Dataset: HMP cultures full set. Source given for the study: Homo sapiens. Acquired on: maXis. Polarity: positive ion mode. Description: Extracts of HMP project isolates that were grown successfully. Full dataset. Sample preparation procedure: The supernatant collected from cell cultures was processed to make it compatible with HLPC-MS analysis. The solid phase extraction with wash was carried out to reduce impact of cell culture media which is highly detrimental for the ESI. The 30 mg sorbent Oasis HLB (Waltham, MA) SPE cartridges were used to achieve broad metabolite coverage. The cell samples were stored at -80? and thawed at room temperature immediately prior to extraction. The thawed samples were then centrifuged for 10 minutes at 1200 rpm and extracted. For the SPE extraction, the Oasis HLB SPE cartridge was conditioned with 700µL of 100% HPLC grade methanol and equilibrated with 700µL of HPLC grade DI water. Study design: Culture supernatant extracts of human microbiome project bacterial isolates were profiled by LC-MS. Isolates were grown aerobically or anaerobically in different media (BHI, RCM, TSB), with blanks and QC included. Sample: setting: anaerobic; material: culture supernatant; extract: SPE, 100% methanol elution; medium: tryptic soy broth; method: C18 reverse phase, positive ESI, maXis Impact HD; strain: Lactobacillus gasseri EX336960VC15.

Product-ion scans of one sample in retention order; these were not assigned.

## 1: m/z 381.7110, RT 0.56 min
ProductMz	RelativeIntensity [%]
84.043	6
84.080	5
91.055	10
101.070	4
119.049	9
128.082	4
129.102	24
136.075	100
137.079	7
147.043	8
181.096	13
215.140	21
239.150	10
240.134	8
257.161	5
292.131	6
343.230	4
368.191	5
381.713	5

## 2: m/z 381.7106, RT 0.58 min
ProductMz	RelativeIntensity [%]
84.081	4
91.054	8
101.070	4
119.048	9
129.065	4
129.102	26
136.075	100
137.078	4
147.043	5
181.097	18
215.140	19
239.149	13
240.133	11
257.163	6
292.129	10
343.232	6
364.687	5
381.710	5

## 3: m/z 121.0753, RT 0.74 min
ProductMz	RelativeIntensity [%]
90.947	4
94.068	9
95.044	7
95.059	6
96.994	5
99.948	3
105.069	24
113.964	7
121.077	100

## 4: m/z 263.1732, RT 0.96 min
ProductMz	RelativeIntensity [%]
76.037	21
84.079	18
86.097	100
87.099	28
101.058	19
116.059	18
122.061	22
128.098	24
129.101	31
130.060	18
130.088	22
147.113	23
148.110	18
157.133	58
158.138	22
159.092	22
171.113	26
172.107	19
175.118	18
178.022	18
224.100	19
244.164	57

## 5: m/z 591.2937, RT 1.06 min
ProductMz	RelativeIntensity [%]
93.043	8
110.071	57
129.110	8
178.130	18
185.092	17
223.154	30
233.088	7
235.091	7
251.158	9
286.139	9
289.106	6
332.143	50
361.197	7
379.207	12
387.203	6
425.726	8
460.769	7
468.239	6
474.754	7
517.767	10
569.926	8
591.297	100

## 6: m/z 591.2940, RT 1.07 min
ProductMz	RelativeIntensity [%]
86.098	5
110.071	20
130.047	6
139.980	5
148.062	8
178.133	19
187.107	6
212.125	5
223.156	25
233.140	5
235.091	5
251.154	8
332.147	29
333.142	9
401.707	6
424.717	8
425.221	6
474.253	7
517.768	7
582.278	5
589.321	6
591.291	100

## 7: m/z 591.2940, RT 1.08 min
ProductMz	RelativeIntensity [%]
110.069	6
116.080	5
157.099	7
178.134	19
185.089	5
187.110	10
217.086	7
220.119	5
223.158	20
240.133	5
244.128	5
251.148	13
298.108	4
332.143	41
355.073	6
424.717	11
425.728	4
457.069	6
474.252	10
552.709	4
582.291	9
591.292	100

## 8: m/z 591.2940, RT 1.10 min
ProductMz	RelativeIntensity [%]
101.068	6
110.069	32
129.102	12
130.051	8
138.062	8
157.096	12
178.134	8
223.155	7
244.136	5
251.152	11
332.091	7
332.142	30
333.143	10
338.113	7
379.211	5
424.707	8
460.266	5
474.254	10
517.761	6
518.250	7
582.284	6
591.292	100

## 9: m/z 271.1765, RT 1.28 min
ProductMz	RelativeIntensity [%]
84.079	18
86.095	100
99.068	15
105.069	10
110.070	10
112.080	14
123.080	10
125.069	11
127.085	10
130.068	10
141.066	9
155.084	20
176.121	13
186.114	11
196.078	12
201.003	10
206.070	10
219.105	10
239.139	10
252.815	11
254.126	9
263.163	9

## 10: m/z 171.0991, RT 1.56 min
ProductMz	RelativeIntensity [%]
78.998	6
84.959	9
88.013	6
107.079	8
111.084	6
129.930	7
130.007	12
131.937	5
132.003	14
143.015	8
143.114	5
145.101	4
148.017	22
148.995	10
150.015	22
171.101	100

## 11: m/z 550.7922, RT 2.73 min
ProductMz	RelativeIntensity [%]
120.081	5
127.087	6
133.061	5
136.075	29
155.081	17
183.149	8
213.086	9
217.133	16
230.113	100
231.117	10
235.144	18
245.129	9
263.139	8
337.223	12
365.218	19

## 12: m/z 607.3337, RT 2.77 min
ProductMz	RelativeIntensity [%]
86.096	9
120.079	8
133.061	4
136.075	19
155.080	16
183.150	13
185.164	11
213.088	9
213.159	11
217.134	13
229.155	5
230.113	100
231.116	12
245.127	7
252.134	5
337.222	7
365.219	12
376.223	4
594.326	8

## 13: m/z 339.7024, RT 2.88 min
ProductMz	RelativeIntensity [%]
86.099	10
107.061	9
116.070	95
120.053	7
146.098	10
153.049	6
157.085	8
158.095	5
168.080	9
183.093	14
185.106	26
195.092	28
197.104	7
198.111	6
209.107	7
212.118	100
213.122	13
223.090	17
240.115	8
253.153	5
280.176	14
325.205	16

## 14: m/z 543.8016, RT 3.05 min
ProductMz	RelativeIntensity [%]
98.059	7
116.070	100
120.057	35
120.078	8
130.064	9
156.085	7
183.144	7
188.077	8
217.127	13
218.088	7
229.154	41
233.139	41
245.103	9
245.130	8
261.134	12
312.176	8
326.210	7
358.191	8
473.276	13
498.488	15
507.494	15
533.247	14

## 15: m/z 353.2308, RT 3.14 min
ProductMz	RelativeIntensity [%]
84.077	3
86.099	6
155.983	4
167.068	5
189.062	3
194.120	5
195.922	6
196.125	6
209.027	4
211.049	4
222.104	5
233.105	4
235.093	3
240.135	7
255.057	4
255.091	4
308.084	4
310.069	4
319.080	5
319.147	4
351.210	21
353.232	100

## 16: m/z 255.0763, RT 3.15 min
ProductMz	RelativeIntensity [%]
127.050	11
128.047	7
129.069	8
137.094	8
153.033	9
156.074	13
161.002	13
164.050	7
168.177	8
177.070	13
179.065	11
181.077	99
182.055	13
203.038	11
209.073	40
210.028	7
222.081	9
227.081	100
228.082	36
234.947	10
237.057	10
255.078	80

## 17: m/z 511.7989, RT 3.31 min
ProductMz	RelativeIntensity [%]
142.086	25
213.086	8
230.113	100
231.117	8
254.211	62
255.215	13
337.222	14
365.219	12
401.279	14
429.277	18

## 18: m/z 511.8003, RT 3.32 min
ProductMz	RelativeIntensity [%]
86.097	4
142.085	49
143.093	11
155.085	5
183.150	5
201.143	4
213.086	13
230.114	100
231.115	11
254.212	87
255.215	12
256.217	5
337.224	15
365.218	8
401.280	10
402.281	4
429.275	16
430.276	7

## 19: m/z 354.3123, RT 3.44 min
ProductMz	RelativeIntensity [%]
81.070	8
85.104	9
97.990	5
115.088	23
131.003	5
142.016	4
148.901	5
156.090	5
162.998	5
167.101	4
183.176	5
194.099	6
213.121	4
240.231	82
282.181	5
288.132	5
303.216	5
307.143	6
319.999	6
329.083	4
329.908	6
354.312	100

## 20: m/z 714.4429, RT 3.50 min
ProductMz	RelativeIntensity [%]
102.053	7
120.078	6
139.085	2
198.133	2
209.092	3
214.180	14
215.190	5
218.134	2
229.156	14
230.154	2
311.237	6
340.232	2
376.221	3
459.303	3
473.280	3
486.298	17
487.295	2
488.294	3
564.006	2
595.555	2
712.341	3
714.441	100

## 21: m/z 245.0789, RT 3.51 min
ProductMz	RelativeIntensity [%]
120.079	16
121.086	11
124.998	10
129.046	7
140.981	8
143.994	9
149.091	6
155.078	8
163.106	8
166.033	9
170.971	11
177.014	11
183.105	8
198.986	8
202.012	10
205.071	6
205.997	5
211.129	9
245.079	100

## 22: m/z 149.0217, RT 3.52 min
ProductMz	RelativeIntensity [%]
93.033	6
108.021	19
108.988	7
121.028	27
131.002	7
131.923	5
132.002	5
149.024	100

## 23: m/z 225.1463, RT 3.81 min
ProductMz	RelativeIntensity [%]
84.959	8
106.952	6
111.043	8
120.913	7
127.108	7
129.996	11
139.110	9
154.065	14
159.965	16
162.968	8
167.072	7
178.964	12
182.947	10
184.967	8
185.988	14
186.025	7
200.973	8
204.974	11
210.115	6
213.064	12
215.068	9
225.144	100

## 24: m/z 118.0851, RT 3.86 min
ProductMz	RelativeIntensity [%]
76.924	7
81.002	8
91.021	7
102.927	8
112.948	5
118.084	100

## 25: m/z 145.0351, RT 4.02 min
ProductMz	RelativeIntensity [%]
85.037	8
97.042	8
101.964	8
102.969	11
104.008	23
116.998	8
118.996	8
122.019	100
127.036	4
132.011	9
145.036	7

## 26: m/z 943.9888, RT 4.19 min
ProductMz	RelativeIntensity [%]
180.933	12
308.382	12
362.999	12
392.828	14
405.212	9
405.464	8
407.200	11
488.687	9
492.732	9
518.031	9
536.380	11
657.802	9
691.891	8
714.971	8
741.001	9
753.702	14
760.102	8
788.730	9
797.653	8
798.728	12
922.003	13
943.988	100

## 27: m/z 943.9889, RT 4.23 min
ProductMz	RelativeIntensity [%]
193.968	6
213.009	6
235.123	7
236.143	6
323.898	8
387.900	6
436.773	6
444.843	8
532.651	7
557.944	7
597.800	6
631.653	7
639.875	8
673.710	7
722.285	9
735.040	7
765.937	7
783.320	7
793.281	7
803.445	7
860.021	7
943.997	100

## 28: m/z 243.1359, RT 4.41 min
ProductMz	RelativeIntensity [%]
80.922	8
121.096	6
123.073	5
149.010	4
159.971	6
191.005	7
202.874	4
218.126	4
225.139	4
237.025	6
240.014	13
243.136	100

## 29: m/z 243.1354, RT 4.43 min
ProductMz	RelativeIntensity [%]
84.958	4
97.990	5
120.079	6
122.999	7
136.929	5
153.069	5
167.108	3
179.112	3
184.173	7
196.975	4
201.009	5
221.032	4
222.053	4
228.118	10
243.137	100

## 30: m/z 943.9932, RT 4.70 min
ProductMz	RelativeIntensity [%]
197.084	9
197.140	8
218.861	7
249.056	7
314.035	7
325.314	7
381.186	10
490.759	5
528.045	5
584.212	8
604.709	6
645.678	7
711.627	6
712.844	8
717.513	6
776.427	8
791.952	5
809.800	6
874.916	6
901.950	6
912.323	6
943.990	100

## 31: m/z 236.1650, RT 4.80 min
ProductMz	RelativeIntensity [%]
99.985	7
124.039	100
125.045	9
140.992	9
159.003	9
169.022	6
178.970	7
186.952	5
190.090	8
194.003	5
194.984	13
200.806	12
200.934	10
205.162	13
207.084	5
208.970	10
212.092	9
216.118	10
216.901	8
231.934	6
236.168	71

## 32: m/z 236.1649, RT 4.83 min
ProductMz	RelativeIntensity [%]
79.037	9
86.978	7
117.956	6
124.039	100
135.003	8
140.996	9
156.984	6
157.038	7
167.971	8
171.995	6
172.023	11
180.083	9
196.985	10
197.046	6
211.951	6
212.026	7
212.978	10
213.942	7
217.046	6
230.004	5
236.168	60

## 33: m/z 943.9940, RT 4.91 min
ProductMz	RelativeIntensity [%]
168.038	67
192.065	44
211.139	60
217.231	100
285.944	58
286.801	49
319.938	58
328.408	53
350.819	51
361.437	67
410.757	46
429.939	53
431.102	60
434.140	44
535.226	49
548.398	93
623.041	46
640.541	51
731.611	65
740.994	51
803.001	53
933.176	60

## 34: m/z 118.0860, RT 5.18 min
ProductMz	RelativeIntensity [%]
94.944	6
118.085	100

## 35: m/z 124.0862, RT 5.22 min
ProductMz	RelativeIntensity [%]
90.946	8
100.020	10
103.005	11
114.034	11
115.967	9
124.085	100

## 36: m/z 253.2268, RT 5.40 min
ProductMz	RelativeIntensity [%]
141.093	6
143.080	8
150.925	8
153.053	6
161.008	8
168.179	12
189.164	8
234.019	8
253.229	100

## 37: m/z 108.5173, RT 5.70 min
ProductMz	RelativeIntensity [%]
86.505	11
87.004	38
98.512	100
99.947	15
100.181	6

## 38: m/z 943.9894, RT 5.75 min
ProductMz	RelativeIntensity [%]
168.040	10
183.101	12
204.988	12
262.846	9
292.082	11
374.893	10
393.948	12
461.290	11
503.766	12
532.751	11
534.645	14
561.105	19
621.904	9
622.005	12
663.784	10
668.412	9
747.957	9
796.487	10
857.995	12
884.963	10
907.010	10
943.984	100

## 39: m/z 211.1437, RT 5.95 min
ProductMz	RelativeIntensity [%]
84.961	7
86.095	20
138.120	6
149.940	6
150.080	5
151.102	6
154.051	6
177.053	8
179.000	6
183.151	8
211.146	100

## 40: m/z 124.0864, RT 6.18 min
ProductMz	RelativeIntensity [%]
79.049	8
84.048	12
96.052	6
102.972	8
106.079	7
115.964	12
116.970	4
124.085	100

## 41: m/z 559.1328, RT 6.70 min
ProductMz	RelativeIntensity [%]
80.950	4
164.920	6
191.033	4
212.008	9
217.133	5
229.106	6
245.846	6
278.975	6
282.153	5
284.936	6
298.070	5
299.068	6
305.139	7
355.064	7
357.066	10
369.283	5
373.104	10
388.164	6
395.719	5
459.238	5
520.045	6
559.130	100

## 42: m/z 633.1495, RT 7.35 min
ProductMz	RelativeIntensity [%]
88.046	2
121.099	3
146.998	3
149.039	2
186.992	2
199.098	3
217.049	3
225.034	3
241.976	3
261.051	3
270.977	3
285.015	4
297.078	2
297.819	2
373.094	5
376.954	2
409.745	3
476.943	3
526.606	2
559.613	2
631.398	3
633.151	100

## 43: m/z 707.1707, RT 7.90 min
ProductMz	RelativeIntensity [%]
99.085	8
107.087	8
137.110	12
137.133	6
139.035	7
147.060	6
187.092	7
221.076	6
225.042	5
225.072	9
227.046	5
242.847	6
266.033	5
299.065	6
301.031	6
307.008	7
342.015	5
362.024	5
372.100	5
424.714	6
563.565	6
707.169	100

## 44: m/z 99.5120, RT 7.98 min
ProductMz	RelativeIntensity [%]
80.993	14
88.003	20
88.101	5
89.001	18
93.002	16
97.010	100
97.037	5
98.008	31

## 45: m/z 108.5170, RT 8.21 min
ProductMz	RelativeIntensity [%]
86.501	41
99.510	100

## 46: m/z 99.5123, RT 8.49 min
ProductMz	RelativeIntensity [%]
83.085	15
88.007	22
89.047	18
97.011	100
97.995	13

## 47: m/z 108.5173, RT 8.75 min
ProductMz	RelativeIntensity [%]
88.003	100
92.046	74
97.012	82

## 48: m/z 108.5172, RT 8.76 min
ProductMz	RelativeIntensity [%]
88.004	100
93.045	64

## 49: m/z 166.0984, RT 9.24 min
ProductMz	RelativeIntensity [%]
80.953	6
83.059	32
107.061	15
108.002	5
121.075	8
123.078	7
124.085	58
125.082	37
137.099	10
139.089	5
148.087	14
149.070	6
151.010	5
166.099	100

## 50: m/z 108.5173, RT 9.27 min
ProductMz	RelativeIntensity [%]
93.048	100

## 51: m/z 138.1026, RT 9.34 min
ProductMz	RelativeIntensity [%]
96.078	9
97.040	14
97.066	11
98.071	13
110.065	11
122.067	12
138.099	100

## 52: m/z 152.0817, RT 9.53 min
ProductMz	RelativeIntensity [%]
83.062	5
92.902	11
94.900	11
95.011	13
109.071	9
110.069	24
111.089	11
123.116	9
133.933	6
134.059	13
135.079	11
136.061	13
152.085	100

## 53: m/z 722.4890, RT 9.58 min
ProductMz	RelativeIntensity [%]
251.048	6
327.076	15
328.083	4
439.198	15
495.268	35
496.272	13
551.328	7
607.389	13
608.395	6
663.451	52
664.454	19
665.455	8
685.435	100
686.441	27

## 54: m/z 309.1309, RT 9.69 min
ProductMz	RelativeIntensity [%]
80.946	8
82.945	7
83.079	7
85.095	6
109.064	7
125.127	9
140.961	8
142.900	6
161.092	6
193.081	6
201.976	5
241.979	4
245.011	7
249.117	6
249.166	7
249.266	5
251.092	6
263.001	8
283.881	8
307.157	11
307.219	5
309.131	100

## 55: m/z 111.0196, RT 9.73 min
ProductMz	RelativeIntensity [%]
88.004	73
89.004	8
95.951	7
97.009	100
98.006	21
106.014	15
107.012	21
109.021	4

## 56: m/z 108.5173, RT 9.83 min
ProductMz	RelativeIntensity [%]
88.003	100
108.518	82

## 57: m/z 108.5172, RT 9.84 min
ProductMz	RelativeIntensity [%]
87.004	100

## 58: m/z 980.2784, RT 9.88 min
ProductMz	RelativeIntensity [%]
147.065	33
149.044	52
207.033	44
225.042	75
227.041	27
239.094	100
240.096	26
281.051	27
285.014	26
295.102	35
299.061	94
300.061	31
301.059	35
344.967	26
355.071	74
357.078	26
359.027	27
429.086	100
430.086	54
503.111	90
504.115	25
505.110	43

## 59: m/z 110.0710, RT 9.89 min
ProductMz	RelativeIntensity [%]
78.997	12
83.058	12
88.004	14
95.074	20
97.012	22
98.008	17
102.955	37
106.014	48
110.068	100

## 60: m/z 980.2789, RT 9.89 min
ProductMz	RelativeIntensity [%]
149.048	20
167.056	21
221.082	33
225.039	32
239.094	87
266.997	19
281.048	36
299.062	100
300.062	20
355.070	85
356.068	23
357.066	29
359.026	15
360.034	15
369.126	20
429.089	91
430.092	46
431.085	35
503.107	62
504.106	35
505.109	25
980.272	23

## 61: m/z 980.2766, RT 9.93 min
ProductMz	RelativeIntensity [%]
149.043	36
167.054	23
207.034	18
221.084	25
225.044	41
239.094	88
281.050	30
285.012	28
295.103	20
299.061	99
300.065	32
301.059	20
355.069	96
356.072	27
357.069	19
359.029	43
429.088	100
430.094	28
431.087	29
503.108	68
504.110	28
980.277	29

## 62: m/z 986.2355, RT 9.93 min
ProductMz	RelativeIntensity [%]
147.066	33
149.045	25
167.058	30
207.029	23
221.083	21
225.042	29
239.096	50
266.999	21
281.053	43
285.014	23
299.063	65
301.062	27
355.070	31
356.074	29
429.090	33
430.089	28
431.085	40
432.091	22
504.107	33
505.106	29
983.271	24
986.243	100

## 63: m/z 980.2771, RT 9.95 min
ProductMz	RelativeIntensity [%]
149.045	32
167.057	17
221.085	24
225.043	41
239.096	64
281.051	32
285.007	20
295.106	19
299.061	89
300.063	24
301.059	15
344.980	16
355.071	75
356.072	22
359.029	38
429.089	100
430.090	27
431.087	23
503.107	75
504.108	34
505.104	19
980.281	19
